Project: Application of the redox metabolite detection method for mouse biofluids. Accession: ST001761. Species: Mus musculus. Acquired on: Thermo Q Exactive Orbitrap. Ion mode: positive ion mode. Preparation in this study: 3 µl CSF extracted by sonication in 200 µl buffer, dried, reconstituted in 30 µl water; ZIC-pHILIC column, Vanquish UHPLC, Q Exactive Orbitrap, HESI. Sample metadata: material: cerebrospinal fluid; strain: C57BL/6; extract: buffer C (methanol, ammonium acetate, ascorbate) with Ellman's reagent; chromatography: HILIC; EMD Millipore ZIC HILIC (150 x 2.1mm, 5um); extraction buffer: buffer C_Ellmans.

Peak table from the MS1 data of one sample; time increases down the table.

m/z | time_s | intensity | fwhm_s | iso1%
435.012 | 570 | 7.5e4 | 19 | -
236.977 | 570 | 4.4e4 | 21 | -
380.972 | 570 | 4.2e4 | 10 | -
230.140 | 570 | 4.1e4 | 48 | -
576.192 | 570 | 3.1e4 | 7 | -
128.071 | 570 | 2.3e4 | 16 | -
612.181 | 572 | 2.7e4 | 37 | -
96.044 | 573 | 6.0e4 | 21 | -
126.055 | 573 | 4.2e4 | 97 | -
242.985 | 573 | 4.2e4 | 17 | -
476.321 | 573 | 3.8e4 | 7 | -
301.139 | 573 | 2.7e4 | 10 | -
621.438 | 573 | 2.3e4 | 10 | -
142.086 | 573 | 2.1e4 | 9 | -
127.050 | 573 | 2.1e4 | 6 | -
261.071 | 575 | 6.2e4 | 12 | -
202.068 | 575 | 6.0e4 | 16 | -
758.220 | 575 | 3.5e4 | 44 | -
143.040 | 575 | 3.4e4 | 40 | -
160.060 | 575 | 2.8e4 | 21 | -
98.096 | 575 | 2.3e4 | 15 | -
445.119 | 575 | 2.2e4 | 9 | -
302.098 | 576 | 3.7e4 | 18 | -
493.408 | 576 | 3.4e4 | 35 | -
280.027 | 576 | 2.7e4 | 15 | -
291.252 | 576 | 2.3e4 | 16 | -
428.994 | 578 | 2.8e4 | 8 | -
112.095 | 578 | 2.5e4 | 12 | -
190.050 | 579 | 3.2e4 | 33 | -
492.404 | 581 | 9.0e4 | 108 | -
435.300 | 581 | 7.4e4 | 145 | -
200.164 | 581 | 5.7e4 | 64 | -
249.095 | 581 | 4.8e4 | 10 | -
390.064 | 581 | 4.1e4 | 18 | -
198.112 | 581 | 4.1e4 | 30 | -
157.170 | 581 | 4.1e4 | 15 | -
327.077 | 581 | 3.9e4 | 33 | -
198.038 | 581 | 3.8e4 | 9 | -
261.121 | 581 | 3.5e4 | 19 | -
557.246 | 581 | 2.8e4 | 17 | -
188.129 | 581 | 2.6e4 | 12 | -
350.071 | 582 | 9.0e4 | 21 | -
153.071 | 582 | 6.4e4 | 12 | -
107.065 | 582 | 5.0e4 | 9 | -
88.039 | 582 | 4.9e4 | 23 | -
329.061 | 582 | 4.6e4 | 30 | -
250.051 | 582 | 4.3e4 | 33 | -
215.064 | 582 | 4.3e4 | 18 | -
176.055 | 582 | 4.2e4 | 24 | -
221.111 | 582 | 3.9e4 | 37 | -
89.055 | 582 | 3.8e4 | 12 | -
581.009 | 582 | 3.5e4 | 21 | -
156.149 | 582 | 3.2e4 | 34 | -
109.101 | 582 | 2.7e4 | 33 | -
139.075 | 582 | 2.6e4 | 28 | -
230.175 | 582 | 2.3e4 | 15 | -
305.058 | 582 | 2.2e4 | 9 | -
156.102 | 582 | 2.0e4 | 8 | -
141.091 | 584 | 3.5e4 | 72 | -
332.999 | 584 | 3.1e4 | 26 | -
169.086 | 584 | 2.4e4 | 11 | -
230.006 | 584 | 2.4e4 | 13 | -
122.060 | 584 | 2.4e4 | 8 | -
170.129 | 585 | 7.5e4 | 43 | -
193.008 | 585 | 7.1e4 | 54 | -
263.073 | 585 | 6.9e4 | 21 | -
128.953 | 585 | 5.2e4 | 20 | -
209.153 | 585 | 3.8e4 | 53 | -
277.179 | 585 | 3.0e4 | 12 | -
121.966 | 585 | 2.8e4 | 21 | -
185.117 | 585 | 2.6e4 | 22 | -
278.269 | 585 | 2.5e4 | 15 | -
285.069 | 587 | 1.2e5 | 14 | -
178.071 | 587 | 2.7e4 | 20 | -
118.050 | 587 | 2.6e4 | 18 | -
225.196 | 587 | 2.6e4 | 28 | -
164.103 | 588 | 8.9e4 | 11 | -
448.290 | 588 | 7.3e4 | 145 | -
368.081 | 588 | 6.7e4 | 17 | -
250.086 | 588 | 6.6e4 | 269 | -
250.092 | 588 | 5.5e4 | 12 | -
444.331 | 588 | 5.2e4 | 54 | -
460.269 | 588 | 4.4e4 | 47 | -
154.134 | 588 | 4.1e4 | 61 | -
142.134 | 588 | 3.9e4 | 41 | -
380.336 | 588 | 3.4e4 | 45 | -
614.482 | 588 | 3.4e4 | 18 | -
154.050 | 588 | 2.8e4 | 23 | -
164.128 | 588 | 2.6e4 | 20 | -
405.299 | 588 | 2.6e4 | 17 | -
493.349 | 588 | 2.4e4 | 11 | -
287.221 | 588 | 2.3e4 | 17 | -
114.066 | 588 | 2.3e4 | 14 | -
137.046 | 588 | 2.2e4 | 9 | -
184.181 | 590 | 1.2e5 | 76 | -
136.060 | 590 | 1.2e5 | 16 | -
321.053 | 590 | 9.5e4 | 18 | -
141.138 | 590 | 7.7e4 | 99 | -
312.167 | 590 | 4.5e4 | 37 | -
170.165 | 590 | 4.3e4 | 62 | -
